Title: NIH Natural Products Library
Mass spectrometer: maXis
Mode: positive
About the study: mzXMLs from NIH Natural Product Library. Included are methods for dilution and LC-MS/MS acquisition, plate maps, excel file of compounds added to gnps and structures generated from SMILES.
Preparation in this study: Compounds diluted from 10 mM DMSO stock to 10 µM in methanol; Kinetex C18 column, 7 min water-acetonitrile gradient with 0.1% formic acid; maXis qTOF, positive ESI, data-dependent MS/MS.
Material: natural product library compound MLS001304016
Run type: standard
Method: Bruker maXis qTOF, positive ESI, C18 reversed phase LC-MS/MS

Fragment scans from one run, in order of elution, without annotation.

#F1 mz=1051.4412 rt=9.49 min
strong (>30%): 135.9767 537.3906 538.3857 539.3951 765.2348
medium (5-30%): 132.9015 173.0488 186.9229 259.9509 359.6976 440.3211 540.4030 616.5895 618.9095 630.5650 641.6837 795.3552 844.5963 877.6161 921.9225 946.0023 978.8925 1005.9654

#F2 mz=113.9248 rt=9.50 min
strong (>30%): 100.9561

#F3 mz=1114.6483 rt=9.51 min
strong (>30%): 194.0348 196.0298
medium (5-30%): 100.0940 160.9899 167.0048 176.0305 178.0230 182.0113 185.8495 192.0212 193.9399 195.0395 197.0327 204.0349 209.0087 236.9064 416.2324 500.8334 581.7263 587.6408 740.3457 808.6285 825.8452
weak (<5%): 122.1660 149.1453 212.1394 371.7168

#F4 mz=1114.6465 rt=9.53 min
strong (>30%): 194.0319 196.0327
medium (5-30%): 127.9728 135.0014 150.9886 160.9900 173.9953 178.0192 193.8873 195.0344 197.0308 205.0170 206.0212 476.4183 516.9151 557.2767 880.4959 912.5916 951.5995 992.5397
weak (<5%): 119.0297 145.1474 192.0101 204.0322 275.3077 354.1253 393.0778 558.0052 700.6562 890.6772

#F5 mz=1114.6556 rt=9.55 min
strong (>30%): 194.0346 196.0309
medium (5-30%): 131.8290 147.1903 155.1028 169.0041 174.0057 174.9758 179.9386 185.9093 192.0213 193.0208 195.0363 197.0347 199.1014 202.0186 204.0306 206.0237 221.9794 229.1442 300.1631 311.0143 366.8671 414.1884 567.3907 603.2839 643.8988 779.0997 843.0005 856.5186 864.5171 870.1793 921.9949 940.3483 945.5738 963.2695

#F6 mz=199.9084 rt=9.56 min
strong (>30%): 101.9524 103.9536 112.9576 113.9646 114.9535 115.9834 117.9378 121.9528 128.8908 128.9512 131.9766 135.9418 141.9521 160.9193 161.9079 170.0614 171.0725 172.0971 184.0145 186.9936
medium (5-30%): 159.9714 176.9824

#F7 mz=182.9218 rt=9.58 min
strong (>30%): 97.9705 100.9310 101.9475 118.9452 126.9670 148.1167
medium (5-30%): 98.9624 111.9658 113.9650 116.9738 125.9636 128.9365 136.9533 140.9510 141.9072 141.9594 154.0711 156.0612

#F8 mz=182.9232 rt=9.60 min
strong (>30%): 97.9709 98.9664
medium (5-30%): 96.9355 98.0222 100.9322 116.9696 120.0199 128.9520 131.0967 141.9565 147.8262 155.0609 156.0141 159.9666

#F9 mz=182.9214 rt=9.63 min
strong (>30%): 97.9683 113.9647
medium (5-30%): 94.9568 95.0266 95.9719 100.9322 102.9497 112.9599 114.9570 116.9803 118.9411 130.9645 141.9665 145.8967 148.9706 159.9665 168.8672 182.9229

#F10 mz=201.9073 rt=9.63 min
strong (>30%): 97.9926 101.9505 110.9739 113.9669 115.9750 117.9337 128.9497 129.9672 131.9749 133.9721 144.9678 145.9543 146.9587 147.0915 147.9642 149.9877 150.9105
medium (5-30%): 185.8742

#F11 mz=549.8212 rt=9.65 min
strong (>30%): 115.9588 267.9962
medium (5-30%): 95.0169 96.0186 111.9697 115.0189 116.9632 117.0168 117.9617 143.9989 149.9462 164.9435 166.9421 172.9992 194.9447 200.2378 206.9911 207.9170 247.9266 265.9994 297.9984 304.8677 314.8063 320.9344 329.6968 347.9431 375.7842 393.7414 401.7035 410.7652 418.7664 427.9475 467.2149 483.9857 510.7393 528.6103

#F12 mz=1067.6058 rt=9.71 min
strong (>30%): 106.9540 122.9638 124.9514 164.9834 168.0585 174.9784 175.9752 176.9667 421.3361 436.7329 543.2664 579.7554 644.6672 665.0852 692.5251 760.6505 775.9314 909.5163 923.0293 1003.9261
medium (5-30%): 177.1017 183.0951 293.0543 930.6821 983.9186 986.9113 1001.8860 1001.9490 1051.8910

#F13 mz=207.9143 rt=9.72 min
strong (>30%): 105.9704 114.9485 115.9793 120.9571 126.9842 138.9684 143.0856 144.0849 160.9119 168.0819 168.9241 168.9603 180.9204 184.9474 190.0956 198.9388
medium (5-30%): 174.9866

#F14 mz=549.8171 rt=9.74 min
strong (>30%): 113.9648 115.9607 175.9875 216.9822 232.9200 246.9363 247.9334 248.9168 250.9116 284.9817 308.7271 331.7820 336.8585 379.8466 382.7497 393.2877 402.0989 414.7728 419.8060 427.7421 429.8068 431.9469 438.3196 441.2873 444.7643 454.9162 460.2123 462.0544 469.1490 472.7425 473.9593 480.7559 493.2248 497.3929 503.6936 505.2984

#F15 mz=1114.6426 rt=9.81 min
strong (>30%): 194.0328 196.0330
medium (5-30%): 118.0439 162.8516 163.0269 176.0068 191.9965 192.0228 193.0708 195.0418 197.0278 209.0090 220.0122 221.9946 563.6098 734.6660 756.9661 763.0186 809.6600 880.7213 921.8873 922.0030 927.0683 927.5825 944.0211 957.8732 973.8314 986.5366 995.8040
weak (<5%): 455.1451 555.9719 828.9148

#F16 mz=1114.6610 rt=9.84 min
strong (>30%): 194.0346 196.0349
medium (5-30%): 97.9198 156.9876 177.0304 178.0407 192.0242 193.0266 193.9596 193.9790 194.8254 195.0338 195.0673 197.0258 204.0115 206.0216 410.9026 596.6840 704.1122 762.6725 801.5765 850.7631 889.5562 922.0006 943.9481 952.9706
weak (<5%): 315.0573 410.2150

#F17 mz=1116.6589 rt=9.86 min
strong (>30%): 194.0349 196.0329
medium (5-30%): 116.8404 132.9674 134.9785 143.8223 143.9178 167.1826 174.9919 195.0369 195.1367 195.9855 197.0409 197.1184 213.9438 305.1738 467.8521 481.7162 787.4842 854.6280 860.7949 871.0969 943.9787 945.6121 985.5872 1034.8749 1089.9008
weak (<5%): 357.1830 502.0197

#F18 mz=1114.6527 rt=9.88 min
strong (>30%): 194.0360 195.0338 196.0319
medium (5-30%): 139.9485 157.0449 188.0131 192.0214 197.0262 199.0820 207.0169 403.3168 637.9039 647.8754 702.0012 739.0747 804.3511 918.9348 942.0043 1001.2946 1072.4341
weak (<5%): 146.8647 480.7861 515.3287

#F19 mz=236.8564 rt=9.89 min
strong (>30%): 102.9477 115.9472 115.9664 149.9049 155.9742 178.9288 183.9117 193.9235 199.9338 203.8619 226.8935 234.9503
medium (5-30%): 120.9571 159.0039 168.9215 174.9893 201.8605 213.9175

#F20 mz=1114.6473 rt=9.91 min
strong (>30%): 194.0357 196.0327 345.0384
medium (5-30%): 125.0738 194.0117 195.0379 196.1107 197.0315 197.0539 204.0294 329.0428 680.7905 724.5961 745.7876 823.3252 886.5778 888.5878 892.5613 960.9796 996.4187
weak (<5%): 763.9143

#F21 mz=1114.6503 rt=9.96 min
strong (>30%): 194.0347 196.0397 922.0089
medium (5-30%): 122.1377 155.1477 195.0338 197.0458 202.0190 204.0354 250.9904 624.7622 677.9902 688.7026 762.6618 773.8880 791.7628 851.5995 874.5369 879.2578 1042.1292
weak (<5%): 521.5464 601.1799

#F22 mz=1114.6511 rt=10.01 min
strong (>30%): 194.0332 196.1443 197.0429 301.0986 812.3636
medium (5-30%): 177.0250 178.0247 192.0268 195.0424 196.0317 196.0997 202.0076 289.0952 296.8211 536.9069 600.6331 757.4322 767.6491 864.5649 867.7690 878.6080 891.6823 898.5896 939.4464 943.9661 987.5059 1053.8483
weak (<5%): 1051.4364
